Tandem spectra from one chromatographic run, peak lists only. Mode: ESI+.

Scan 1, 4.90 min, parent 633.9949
| m/z | rel. int. |
|---|---|
| 131.050 | 4 |
| 171.079 | 5 |
| 175.039 | 9 |
| 247.077 | 5 |
| 249.053 | 61 |
| 250.059 | 12 |
| 299.139 | 5 |
| 372.822 | 100 |
| 373.824 | 8 |
| 374.948 | 10 |
| 375.959 | 71 |
| 376.963 | 13 |
| 502.859 | 5 |
| 544.911 | 67 |
| 545.915 | 15 |
| 563.922 | 4 |
| 633.996 | 29 |

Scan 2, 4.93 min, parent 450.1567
| m/z | rel. int. |
|---|---|
| 106.062 | 7 |
| 115.049 | 12 |
| 128.051 | 4 |
| 143.080 | 100 |
| 144.084 | 7 |
| 160.040 | 4 |
| 173.070 | 6 |
| 177.071 | 7 |
| 201.066 | 5 |
| 259.071 | 7 |
| 304.110 | 12 |
| 305.116 | 5 |
| 333.090 | 6 |

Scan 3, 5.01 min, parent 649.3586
| m/z | rel. int. |
|---|---|
| 192.102 | 14 |
| 234.112 | 100 |
| 235.115 | 14 |
| 236.125 | 12 |
| 343.165 | 8 |
| 359.196 | 14 |
| 381.180 | 4 |
| 399.189 | 7 |

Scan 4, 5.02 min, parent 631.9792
| m/z | rel. int. |
|---|---|
| 253.069 | 4 |
| 281.135 | 5 |
| 327.140 | 100 |
| 328.143 | 14 |
| 372.819 | 20 |
| 381.315 | 6 |
| 385.210 | 4 |

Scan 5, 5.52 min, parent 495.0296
| m/z | rel. int. |
|---|---|
| 221.062 | 8 |
| 222.064 | 4 |
| 234.068 | 18 |
| 235.074 | 8 |
| 246.925 | 63 |
| 249.055 | 24 |
| 262.060 | 23 |
| 263.070 | 11 |
| 264.043 | 4 |
| 304.930 | 100 |
| 305.935 | 6 |
| 307.065 | 5 |
| 308.067 | 25 |
| 309.068 | 7 |
| 321.074 | 5 |
| 388.970 | 5 |
| 477.013 | 12 |
| 478.014 | 5 |

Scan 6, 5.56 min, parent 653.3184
| m/z | rel. int. |
|---|---|
| 209.128 | 13 |
| 257.126 | 11 |
| 288.146 | 10 |
| 301.153 | 100 |
| 302.154 | 12 |
| 303.130 | 14 |
| 315.166 | 14 |
| 328.146 | 14 |
| 329.150 | 21 |
| 331.169 | 10 |
| 385.177 | 10 |
| 413.168 | 18 |
| 415.185 | 12 |
| 427.188 | 13 |
| 443.178 | 93 |
| 444.181 | 30 |
| 445.194 | 70 |
| 446.209 | 21 |
| 530.253 | 33 |
| 531.256 | 14 |
| 651.430 | 10 |
| 653.317 | 27 |

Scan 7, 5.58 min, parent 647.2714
| m/z | rel. int. |
|---|---|
| 190.086 | 10 |
| 205.096 | 6 |
| 255.111 | 7 |
| 285.121 | 6 |
| 286.126 | 6 |
| 299.138 | 100 |
| 300.142 | 18 |
| 301.117 | 12 |
| 327.133 | 9 |
| 329.151 | 7 |
| 413.164 | 4 |
| 441.164 | 15 |
| 443.179 | 12 |
| 647.269 | 26 |

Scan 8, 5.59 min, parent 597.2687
| m/z | rel. int. |
|---|---|
| 180.103 | 8 |
| 181.076 | 4 |
| 184.068 | 8 |
| 227.110 | 5 |
| 227.130 | 4 |
| 239.121 | 5 |
| 251.113 | 4 |
| 271.140 | 5 |
| 285.158 | 4 |
| 287.137 | 5 |
| 297.124 | 15 |
| 298.125 | 5 |
| 299.137 | 7 |
| 303.176 | 5 |
| 311.143 | 11 |
| 313.115 | 7 |
| 313.153 | 100 |
| 314.159 | 21 |
| 505.216 | 4 |

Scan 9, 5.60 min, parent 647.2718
| m/z | rel. int. |
|---|---|
| 190.085 | 7 |
| 205.097 | 8 |
| 255.113 | 12 |
| 286.132 | 6 |
| 299.138 | 100 |
| 300.142 | 21 |
| 301.117 | 9 |
| 301.149 | 5 |
| 327.133 | 11 |
| 329.150 | 5 |
| 441.164 | 9 |
| 443.178 | 9 |
| 520.212 | 4 |
| 645.296 | 5 |
| 647.271 | 18 |

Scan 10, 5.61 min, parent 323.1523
| m/z | rel. int. |
|---|---|
| 96.079 | 7 |
| 106.068 | 7 |
| 121.087 | 11 |
| 124.075 | 27 |
| 134.093 | 12 |
| 138.092 | 8 |
| 180.100 | 100 |
| 181.102 | 14 |
| 188.039 | 8 |
| 194.112 | 14 |
| 200.057 | 7 |
| 206.053 | 11 |
| 213.026 | 7 |
| 218.062 | 8 |
| 224.057 | 26 |
| 237.035 | 8 |
| 240.051 | 10 |
| 242.068 | 20 |
| 254.070 | 9 |
| 269.101 | 7 |
| 287.106 | 7 |
| 305.117 | 15 |

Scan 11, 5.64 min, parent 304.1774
| m/z | rel. int. |
|---|---|
| 106.064 | 12 |
| 110.056 | 15 |
| 120.078 | 11 |
| 121.091 | 6 |
| 124.073 | 10 |
| 125.082 | 8 |
| 126.089 | 14 |
| 127.039 | 8 |
| 131.070 | 11 |
| 136.075 | 9 |
| 138.092 | 10 |
| 155.032 | 11 |
| 162.088 | 9 |
| 164.071 | 16 |
| 166.086 | 26 |
| 180.100 | 100 |
| 181.105 | 10 |
| 194.115 | 21 |
| 211.119 | 6 |
| 271.146 | 21 |
| 272.149 | 6 |
| 285.162 | 10 |

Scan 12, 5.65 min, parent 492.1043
| m/z | rel. int. |
|---|---|
| 95.087 | 12 |
| 96.074 | 4 |
| 144.057 | 5 |
| 159.037 | 8 |
| 165.090 | 9 |
| 201.092 | 17 |
| 205.004 | 4 |
| 246.926 | 100 |
| 247.924 | 12 |
| 277.086 | 7 |
| 279.103 | 4 |
| 299.065 | 5 |
| 304.860 | 5 |
| 304.926 | 21 |
| 318.880 | 5 |
| 421.030 | 47 |
| 422.032 | 17 |
| 489.292 | 5 |

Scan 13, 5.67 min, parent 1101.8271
| m/z | rel. int. |
|---|---|
| 120.079 | 36 |
| 129.102 | 38 |
| 130.048 | 11 |
| 136.074 | 53 |
| 137.081 | 10 |
| 141.100 | 14 |
| 147.076 | 22 |
| 169.093 | 13 |
| 201.122 | 10 |
| 226.117 | 10 |
| 230.110 | 19 |
| 248.124 | 49 |
| 270.147 | 25 |
| 287.135 | 11 |
| 288.153 | 15 |
| 297.160 | 10 |
| 311.174 | 10 |
| 376.186 | 10 |
| 398.201 | 22 |
| 416.214 | 100 |
| 417.212 | 28 |
| 440.215 | 27 |

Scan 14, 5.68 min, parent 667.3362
| m/z | rel. int. |
|---|---|
| 84.079 | 8 |
| 192.105 | 8 |
| 254.146 | 7 |
| 287.138 | 7 |
| 301.159 | 13 |
| 302.160 | 26 |
| 303.170 | 11 |
| 313.155 | 11 |
| 315.168 | 24 |
| 345.191 | 10 |
| 381.176 | 7 |
| 382.168 | 8 |
| 385.190 | 12 |
| 411.191 | 6 |
| 427.152 | 7 |
| 427.197 | 15 |
| 444.185 | 10 |
| 457.201 | 7 |
| 459.211 | 100 |
| 460.218 | 24 |
| 461.211 | 7 |
| 622.030 | 12 |

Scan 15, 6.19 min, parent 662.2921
| m/z | rel. int. |
|---|---|
| 162.086 | 4 |
| 184.071 | 6 |
| 190.085 | 10 |
| 205.098 | 8 |
| 255.112 | 13 |
| 283.111 | 5 |
| 299.105 | 5 |
| 299.137 | 9 |
| 300.148 | 4 |
| 301.154 | 5 |
| 313.154 | 100 |
| 314.158 | 21 |
| 315.138 | 7 |
| 329.150 | 6 |
| 331.130 | 5 |
| 341.154 | 11 |
| 427.186 | 7 |
| 455.185 | 11 |
| 456.190 | 4 |
| 457.194 | 12 |
| 458.202 | 5 |
| 662.288 | 9 |

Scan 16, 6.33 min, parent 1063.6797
| m/z | rel. int. |
|---|---|
| 104.106 | 19 |
| 184.073 | 41 |
| 502.331 | 5 |
| 520.342 | 100 |
| 521.346 | 27 |
| 522.348 | 4 |
| 526.331 | 5 |
| 544.342 | 98 |
| 545.345 | 27 |
| 546.349 | 5 |
| 1063.679 | 30 |

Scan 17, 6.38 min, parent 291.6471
| m/z | rel. int. |
|---|---|
| 104.106 | 40 |
| 105.068 | 16 |
| 105.110 | 12 |
| 112.991 | 20 |
| 125.001 | 19 |
| 128.063 | 9 |
| 130.997 | 11 |
| 136.931 | 44 |
| 149.011 | 12 |
| 151.014 | 10 |
| 154.938 | 9 |
| 162.949 | 26 |
| 166.061 | 8 |
| 172.954 | 10 |
| 180.957 | 18 |
| 181.026 | 11 |
| 184.072 | 100 |
| 190.964 | 44 |
| 198.968 | 20 |
| 210.966 | 9 |
| 216.980 | 64 |
| 228.981 | 25 |

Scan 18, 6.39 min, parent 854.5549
| m/z | rel. int. |
|---|---|
| 104.107 | 27 |
| 483.251 | 84 |
| 484.255 | 19 |
| 542.325 | 100 |
| 543.328 | 29 |

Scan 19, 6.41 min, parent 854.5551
| m/z | rel. int. |
|---|---|
| 104.105 | 38 |
| 146.982 | 7 |
| 184.071 | 9 |
| 483.248 | 86 |
| 484.255 | 22 |
| 485.268 | 7 |
| 542.323 | 100 |
| 543.325 | 19 |
| 544.327 | 9 |

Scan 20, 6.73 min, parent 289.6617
| m/z | rel. int. |
|---|---|
| 102.090 | 14 |
| 104.107 | 34 |
| 124.998 | 26 |
| 170.912 | 14 |
| 181.028 | 21 |
| 184.074 | 86 |
| 188.924 | 25 |
| 190.961 | 13 |
| 196.933 | 22 |
| 206.929 | 12 |
| 214.942 | 77 |
| 231.934 | 31 |
| 232.952 | 12 |
| 237.991 | 28 |
| 240.099 | 29 |
| 252.953 | 14 |
| 256.004 | 100 |
| 257.004 | 15 |
| 258.001 | 32 |
| 270.968 | 14 |
| 272.996 | 25 |
| 274.988 | 12 |

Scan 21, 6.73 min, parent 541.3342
| m/z | rel. int. |
|---|---|
| 104.106 | 68 |
| 146.982 | 18 |
| 184.074 | 18 |
| 216.980 | 6 |
| 240.100 | 7 |
| 339.221 | 7 |
| 339.289 | 30 |
| 475.214 | 12 |
| 485.264 | 100 |
| 486.268 | 6 |
| 504.276 | 6 |
| 504.345 | 17 |
| 505.350 | 5 |

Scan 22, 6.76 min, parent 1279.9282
| m/z | rel. int. |
|---|---|
| 104.108 | 7 |
| 184.074 | 100 |
| 185.076 | 5 |
| 522.358 | 37 |
| 523.362 | 11 |
| 758.573 | 26 |
| 759.580 | 11 |
| 1279.925 | 8 |

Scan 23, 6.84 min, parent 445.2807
| m/z | rel. int. |
|---|---|
| 121.063 | 10 |
| 123.080 | 13 |
| 141.054 | 16 |
| 149.059 | 22 |
| 151.075 | 32 |
| 167.069 | 46 |
| 168.074 | 5 |
| 169.049 | 35 |
| 169.086 | 12 |
| 177.055 | 9 |
| 179.069 | 8 |
| 193.049 | 6 |
| 195.065 | 100 |
| 196.069 | 10 |
| 197.081 | 11 |
| 213.077 | 9 |
| 221.047 | 7 |
| 223.061 | 60 |
| 224.063 | 7 |
| 241.071 | 16 |

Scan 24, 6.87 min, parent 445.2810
| m/z | rel. int. |
|---|---|
| 121.063 | 11 |
| 123.079 | 14 |
| 125.020 | 12 |
| 141.051 | 10 |
| 149.059 | 50 |
| 151.074 | 33 |
| 167.069 | 42 |
| 169.049 | 20 |
| 169.083 | 10 |
| 179.032 | 57 |
| 193.049 | 63 |
| 195.065 | 100 |
| 196.064 | 11 |
| 197.077 | 10 |
| 213.076 | 13 |
| 221.043 | 52 |
| 222.046 | 12 |
| 223.058 | 44 |
| 239.055 | 11 |
| 241.067 | 12 |
| 319.188 | 13 |
| 337.206 | 19 |

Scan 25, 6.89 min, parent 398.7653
| m/z | rel. int. |
|---|---|
| 98.985 | 4 |
| 125.003 | 8 |
| 150.994 | 4 |
| 163.016 | 24 |
| 181.025 | 8 |
| 184.073 | 21 |
| 216.982 | 7 |
| 262.250 | 8 |
| 267.122 | 5 |
| 295.189 | 5 |
| 313.194 | 6 |
| 314.210 | 5 |
| 319.107 | 4 |
| 319.193 | 34 |
| 320.195 | 7 |
| 331.214 | 17 |
| 332.228 | 6 |
| 335.198 | 5 |
| 337.204 | 100 |
| 338.213 | 15 |
| 345.222 | 4 |
| 355.197 | 8 |

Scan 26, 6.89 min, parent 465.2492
| m/z | rel. int. |
|---|---|
| 123.082 | 3 |
| 126.022 | 4 |
| 167.072 | 4 |
| 184.075 | 4 |
| 185.078 | 5 |
| 195.063 | 4 |
| 201.091 | 5 |
| 203.194 | 3 |
| 222.043 | 4 |
| 223.053 | 5 |
| 246.925 | 10 |
| 292.302 | 18 |
| 293.302 | 5 |
| 310.126 | 3 |
| 310.321 | 6 |
| 390.280 | 3 |
| 409.194 | 14 |
| 411.193 | 3 |
| 465.247 | 100 |

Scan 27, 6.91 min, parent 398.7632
| m/z | rel. int. |
|---|---|
| 115.963 | 4 |
| 124.999 | 9 |
| 163.015 | 18 |
| 184.074 | 16 |
| 198.971 | 5 |
| 216.980 | 8 |
| 295.194 | 4 |
| 319.197 | 44 |
| 320.200 | 6 |
| 331.215 | 12 |
| 337.206 | 100 |
| 338.209 | 12 |
| 355.222 | 8 |

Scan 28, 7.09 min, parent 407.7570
| m/z | rel. int. |
|---|---|
| 86.087 | 6 |
| 125.001 | 12 |
| 155.003 | 6 |
| 163.014 | 19 |
| 166.980 | 5 |
| 169.033 | 7 |
| 172.990 | 7 |
| 176.985 | 7 |
| 181.024 | 11 |
| 184.074 | 100 |
| 189.006 | 6 |
| 217.041 | 6 |
| 237.100 | 7 |
| 239.033 | 5 |
| 239.249 | 8 |
| 262.254 | 10 |
| 264.267 | 15 |
| 265.268 | 5 |
| 333.154 | 6 |
| 334.167 | 13 |
| 335.167 | 8 |
| 339.229 | 5 |

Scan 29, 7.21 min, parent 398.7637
| m/z | rel. int. |
|---|---|
| 86.093 | 6 |
| 124.998 | 9 |
| 163.016 | 19 |
| 180.960 | 4 |
| 181.028 | 4 |
| 184.073 | 18 |
| 313.203 | 7 |
| 319.195 | 32 |
| 320.206 | 10 |
| 331.216 | 8 |
| 337.207 | 100 |
| 338.211 | 19 |
| 355.215 | 6 |

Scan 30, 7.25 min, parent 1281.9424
| m/z | rel. int. |
|---|---|
| 104.105 | 6 |
| 184.073 | 100 |
| 185.076 | 5 |
| 524.374 | 51 |
| 525.379 | 13 |
| 758.575 | 42 |
| 759.579 | 19 |
| 760.578 | 5 |
| 1281.945 | 16 |

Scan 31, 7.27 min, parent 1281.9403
| m/z | rel. int. |
|---|---|
| 104.106 | 5 |
| 184.074 | 100 |
| 185.077 | 6 |
| 524.374 | 47 |
| 525.377 | 12 |
| 758.573 | 39 |
| 759.577 | 18 |
| 760.581 | 4 |
| 1281.941 | 12 |

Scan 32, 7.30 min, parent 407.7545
| m/z | rel. int. |
|---|---|
| 86.096 | 9 |
| 96.078 | 6 |
| 125.002 | 21 |
| 140.986 | 10 |
| 156.991 | 5 |
| 157.014 | 9 |
| 163.015 | 39 |
| 170.992 | 6 |
| 171.030 | 5 |
| 172.987 | 6 |
| 174.993 | 12 |
| 183.033 | 6 |
| 184.074 | 100 |
| 184.987 | 7 |
| 185.070 | 5 |
| 189.005 | 10 |
| 191.002 | 6 |
| 196.998 | 6 |
| 262.252 | 10 |
| 264.267 | 10 |
| 334.173 | 10 |
| 335.166 | 15 |

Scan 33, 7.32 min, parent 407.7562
| m/z | rel. int. |
|---|---|
| 124.997 | 23 |
| 140.985 | 8 |
| 142.980 | 10 |
| 142.999 | 7 |
| 154.993 | 7 |
| 163.016 | 37 |
| 167.036 | 7 |
| 169.013 | 7 |
| 170.994 | 8 |
| 174.990 | 14 |
| 176.989 | 8 |
| 181.024 | 12 |
| 184.072 | 100 |
| 185.067 | 8 |
| 189.007 | 20 |
| 191.000 | 8 |
| 211.023 | 8 |
| 258.004 | 9 |
| 262.253 | 19 |
| 333.152 | 7 |
| 334.165 | 10 |
| 335.170 | 14 |

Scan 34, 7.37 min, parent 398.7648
| m/z | rel. int. |
|---|---|
| 86.095 | 5 |
| 124.999 | 7 |
| 163.014 | 20 |
| 181.026 | 4 |
| 184.072 | 20 |
| 216.976 | 8 |
| 311.296 | 32 |
| 313.203 | 5 |
| 319.195 | 40 |
| 320.200 | 8 |
| 331.215 | 16 |
| 337.206 | 100 |
| 338.208 | 30 |
| 339.212 | 4 |
| 355.215 | 7 |

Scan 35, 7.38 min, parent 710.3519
| m/z | rel. int. |
|---|---|
| 103.075 | 4 |
| 147.046 | 10 |
| 184.072 | 18 |
| 185.073 | 4 |
| 189.094 | 5 |
| 281.052 | 11 |
| 299.063 | 100 |
| 300.060 | 25 |
| 301.060 | 9 |
| 325.080 | 5 |
| 337.207 | 7 |

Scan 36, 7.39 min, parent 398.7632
| m/z | rel. int. |
|---|---|
| 98.982 | 5 |
| 124.999 | 13 |
| 163.015 | 17 |
| 181.025 | 9 |
| 184.073 | 19 |
| 216.976 | 5 |
| 311.294 | 26 |
| 312.292 | 6 |
| 313.206 | 9 |
| 319.195 | 39 |
| 320.196 | 7 |
| 331.216 | 15 |
| 332.219 | 5 |
| 337.205 | 100 |
| 338.210 | 32 |
| 339.218 | 6 |
| 355.218 | 6 |

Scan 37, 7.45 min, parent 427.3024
| m/z | rel. int. |
|---|---|
| 125.002 | 7 |
| 163.016 | 23 |
| 181.026 | 7 |
| 184.070 | 17 |
| 187.007 | 6 |
| 189.007 | 11 |
| 199.164 | 6 |
| 216.980 | 10 |
| 240.058 | 10 |
| 263.245 | 5 |
| 313.207 | 6 |
| 319.203 | 7 |
| 331.206 | 6 |
| 337.209 | 34 |
| 338.213 | 10 |
| 427.301 | 100 |

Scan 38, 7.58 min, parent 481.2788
| m/z | rel. int. |
|---|---|
| 163.012 | 4 |
| 181.026 | 3 |
| 184.064 | 4 |
| 185.074 | 3 |
| 208.045 | 3 |
| 223.065 | 10 |
| 225.043 | 19 |
| 226.045 | 4 |
| 247.246 | 3 |
| 281.052 | 4 |
| 285.008 | 3 |
| 299.065 | 11 |
| 300.070 | 3 |
| 355.068 | 5 |
| 423.192 | 3 |
| 425.212 | 6 |
| 426.217 | 3 |
| 479.265 | 19 |
| 481.276 | 100 |

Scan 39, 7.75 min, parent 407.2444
| m/z | rel. int. |
|---|---|
| 95.081 | 7 |
| 124.997 | 20 |
| 149.022 | 8 |
| 163.017 | 10 |
| 166.992 | 6 |
| 176.993 | 6 |
| 178.989 | 6 |
| 181.028 | 9 |
| 182.978 | 7 |
| 184.074 | 89 |
| 185.011 | 11 |
| 185.080 | 8 |
| 189.008 | 14 |
| 203.022 | 7 |
| 209.017 | 6 |
| 262.245 | 13 |
| 264.270 | 18 |
| 265.275 | 6 |
| 334.174 | 9 |
| 335.169 | 7 |
| 351.175 | 6 |
| 407.240 | 100 |

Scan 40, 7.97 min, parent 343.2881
| m/z | rel. int. |
|---|---|
| 77.036 | 6 |
| 86.098 | 13 |
| 124.999 | 35 |
| 126.004 | 5 |
| 184.074 | 100 |
| 186.977 | 7 |
| 264.272 | 58 |
| 265.272 | 16 |
| 319.190 | 6 |
| 341.276 | 7 |

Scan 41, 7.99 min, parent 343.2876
| m/z | rel. int. |
|---|---|
| 86.094 | 18 |
| 125.001 | 23 |
| 184.074 | 100 |
| 185.078 | 7 |
| 197.188 | 9 |
| 264.267 | 45 |
| 265.270 | 8 |
| 266.074 | 5 |

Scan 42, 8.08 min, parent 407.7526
| m/z | rel. int. |
|---|---|
| 86.097 | 9 |
| 102.090 | 6 |
| 124.998 | 16 |
| 130.998 | 9 |
| 140.983 | 8 |
| 153.020 | 10 |
| 157.016 | 11 |
| 163.016 | 23 |
| 171.029 | 7 |
| 174.993 | 10 |
| 176.989 | 6 |
| 181.029 | 7 |
| 184.073 | 100 |
| 189.003 | 15 |
| 191.001 | 8 |
| 203.019 | 8 |
| 262.248 | 8 |
| 263.257 | 8 |
| 264.272 | 18 |
| 333.136 | 6 |
| 334.170 | 15 |
| 335.165 | 8 |

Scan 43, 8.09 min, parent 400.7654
| m/z | rel. int. |
|---|---|
| 115.960 | 5 |
| 125.001 | 15 |
| 163.013 | 5 |
| 184.073 | 100 |
| 192.039 | 4 |
| 209.086 | 4 |
| 224.056 | 5 |
| 256.005 | 6 |
| 258.009 | 6 |
| 262.251 | 6 |
| 264.270 | 6 |
| 319.195 | 6 |
| 331.209 | 4 |
| 337.206 | 22 |
| 355.225 | 5 |

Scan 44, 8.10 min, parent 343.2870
| m/z | rel. int. |
|---|---|
| 98.982 | 5 |
| 124.999 | 27 |
| 184.074 | 100 |
| 185.075 | 8 |
| 256.265 | 6 |
| 264.268 | 46 |
| 265.272 | 11 |

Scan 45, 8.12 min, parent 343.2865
| m/z | rel. int. |
|---|---|
| 96.082 | 5 |
| 98.984 | 6 |
| 125.000 | 33 |
| 184.073 | 100 |
| 185.079 | 9 |
| 264.268 | 60 |
| 265.270 | 8 |

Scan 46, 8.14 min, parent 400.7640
| m/z | rel. int. |
|---|---|
| 102.091 | 8 |
| 125.000 | 6 |
| 181.027 | 4 |
| 184.073 | 100 |
| 185.076 | 6 |
| 256.004 | 6 |
| 258.003 | 6 |
| 259.995 | 5 |
| 262.246 | 4 |
| 264.271 | 11 |
| 265.267 | 6 |
| 273.013 | 5 |
| 319.198 | 13 |
| 337.207 | 22 |

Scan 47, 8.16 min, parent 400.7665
| m/z | rel. int. |
|---|---|
| 125.000 | 5 |
| 184.073 | 100 |
| 185.078 | 12 |
| 258.006 | 6 |
| 264.270 | 9 |
| 273.015 | 4 |
| 274.003 | 5 |
| 274.986 | 5 |
| 319.193 | 8 |
| 337.204 | 14 |

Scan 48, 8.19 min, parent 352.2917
| m/z | rel. int. |
|---|---|
| 124.999 | 19 |
| 184.074 | 100 |
| 185.075 | 5 |
| 264.268 | 50 |
| 265.272 | 11 |

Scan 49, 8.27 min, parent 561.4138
| m/z | rel. int. |
|---|---|
| 184.072 | 27 |
| 203.019 | 6 |
| 210.005 | 4 |
| 221.102 | 4 |
| 355.209 | 5 |
| 367.139 | 5 |
| 544.438 | 5 |
| 559.414 | 19 |
| 561.419 | 100 |

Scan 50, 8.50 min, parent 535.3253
| m/z | rel. int. |
|---|---|
| 101.024 | 2 |
| 104.104 | 4 |
| 161.134 | 2 |
| 163.073 | 2 |
| 184.071 | 7 |
| 223.176 | 2 |
| 239.170 | 2 |
| 279.156 | 9 |
| 282.277 | 3 |
| 338.245 | 2 |
| 405.196 | 2 |
| 479.262 | 7 |
| 480.273 | 4 |
| 535.326 | 100 |

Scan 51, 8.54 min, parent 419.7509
| m/z | rel. int. |
|---|---|
| 86.095 | 22 |
| 125.000 | 25 |
| 131.002 | 18 |
| 140.987 | 27 |
| 153.994 | 17 |
| 157.017 | 25 |
| 163.016 | 61 |
| 166.999 | 16 |
| 169.004 | 21 |
| 174.988 | 20 |
| 176.986 | 14 |
| 177.021 | 16 |
| 179.019 | 18 |
| 181.022 | 22 |
| 183.000 | 14 |
| 184.072 | 100 |
| 185.010 | 30 |
| 189.004 | 17 |
| 190.998 | 16 |
| 209.012 | 14 |
| 223.029 | 16 |
| 358.173 | 15 |

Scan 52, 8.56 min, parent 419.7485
| m/z | rel. int. |
|---|---|
| 86.094 | 19 |
| 124.999 | 36 |
| 140.982 | 19 |
| 153.994 | 15 |
| 155.002 | 18 |
| 156.998 | 17 |
| 157.015 | 18 |
| 163.015 | 57 |
| 166.999 | 17 |
| 169.013 | 31 |
| 174.988 | 18 |
| 177.019 | 17 |
| 181.024 | 29 |
| 184.072 | 100 |
| 185.011 | 19 |
| 186.991 | 20 |
| 189.003 | 26 |
| 190.998 | 14 |
| 205.006 | 15 |
| 223.026 | 15 |
| 229.037 | 18 |
| 358.164 | 14 |

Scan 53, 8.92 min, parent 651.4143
| m/z | rel. int. |
|---|---|
| 184.074 | 100 |
| 185.077 | 31 |
| 210.030 | 6 |
| 371.169 | 6 |
| 593.331 | 9 |
| 649.386 | 16 |
| 651.410 | 100 |

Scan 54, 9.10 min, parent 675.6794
| m/z | rel. int. |
|---|---|
| 97.100 | 4 |
| 111.117 | 5 |
| 114.091 | 4 |
| 121.101 | 5 |
| 135.115 | 6 |
| 139.111 | 4 |
| 149.132 | 7 |
| 156.138 | 4 |
| 163.147 | 5 |
| 177.163 | 4 |
| 184.073 | 34 |
| 184.169 | 4 |
| 198.184 | 4 |
| 226.216 | 5 |
| 303.304 | 21 |
| 321.315 | 31 |
| 322.318 | 7 |
| 338.342 | 100 |
| 339.344 | 22 |

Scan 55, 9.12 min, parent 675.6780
| m/z | rel. int. |
|---|---|
| 95.085 | 4 |
| 97.101 | 5 |
| 114.091 | 5 |
| 121.101 | 5 |
| 128.106 | 5 |
| 135.116 | 6 |
| 142.122 | 6 |
| 149.131 | 6 |
| 153.126 | 4 |
| 156.138 | 4 |
| 170.153 | 4 |
| 177.165 | 5 |
| 184.072 | 100 |
| 185.077 | 6 |
| 303.304 | 20 |
| 321.314 | 20 |
| 322.319 | 5 |
| 338.342 | 68 |
| 339.343 | 15 |

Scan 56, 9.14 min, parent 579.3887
| m/z | rel. int. |
|---|---|
| 165.167 | 5 |
| 173.132 | 3 |
| 184.076 | 6 |
| 465.249 | 13 |
| 467.266 | 11 |
| 478.346 | 5 |
| 523.317 | 4 |
| 524.331 | 3 |
| 577.369 | 19 |
| 579.389 | 100 |

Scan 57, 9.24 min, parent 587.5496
| m/z | rel. int. |
|---|---|
| 95.082 | 3 |
| 104.112 | 4 |
| 153.055 | 3 |
| 181.055 | 3 |
| 181.084 | 3 |
| 182.049 | 3 |
| 184.076 | 9 |
| 207.064 | 4 |
| 209.083 | 4 |
| 235.140 | 3 |
| 253.068 | 5 |
| 286.133 | 3 |
| 299.139 | 13 |
| 300.140 | 3 |
| 301.161 | 5 |
| 309.136 | 5 |
| 558.016 | 7 |
| 587.550 | 100 |

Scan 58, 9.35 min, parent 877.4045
| m/z | rel. int. |
|---|---|
| 133.080 | 6 |
| 147.047 | 15 |
| 148.047 | 4 |
| 177.108 | 6 |
| 184.072 | 100 |
| 185.075 | 9 |
| 189.088 | 5 |
| 191.071 | 5 |
| 225.042 | 4 |
| 305.976 | 6 |
| 877.395 | 51 |

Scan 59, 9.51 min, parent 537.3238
| m/z | rel. int. |
|---|---|
| 167.055 | 5 |
| 184.070 | 5 |
| 251.051 | 5 |
| 253.042 | 100 |
| 254.042 | 15 |
| 256.262 | 5 |
| 264.271 | 8 |
| 281.294 | 11 |
| 282.240 | 6 |
| 282.281 | 66 |
| 283.281 | 16 |
| 299.306 | 12 |
| 309.104 | 69 |
| 310.114 | 18 |
| 350.133 | 7 |
| 363.173 | 7 |
| 365.171 | 66 |
| 366.172 | 25 |
| 421.224 | 9 |
| 499.270 | 9 |

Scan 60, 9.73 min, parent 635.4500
| m/z | rel. int. |
|---|---|
| 226.041 | 5 |
| 250.250 | 6 |
| 264.275 | 6 |
| 265.272 | 4 |
| 579.390 | 7 |
| 633.346 | 5 |
| 633.435 | 22 |
| 635.449 | 100 |

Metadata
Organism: Homo sapiens
Instrument: maXis
Material: plasma
Dataset: S aureus infection biomarkers
Tags: GNPS, Metabolomics, plasma, human
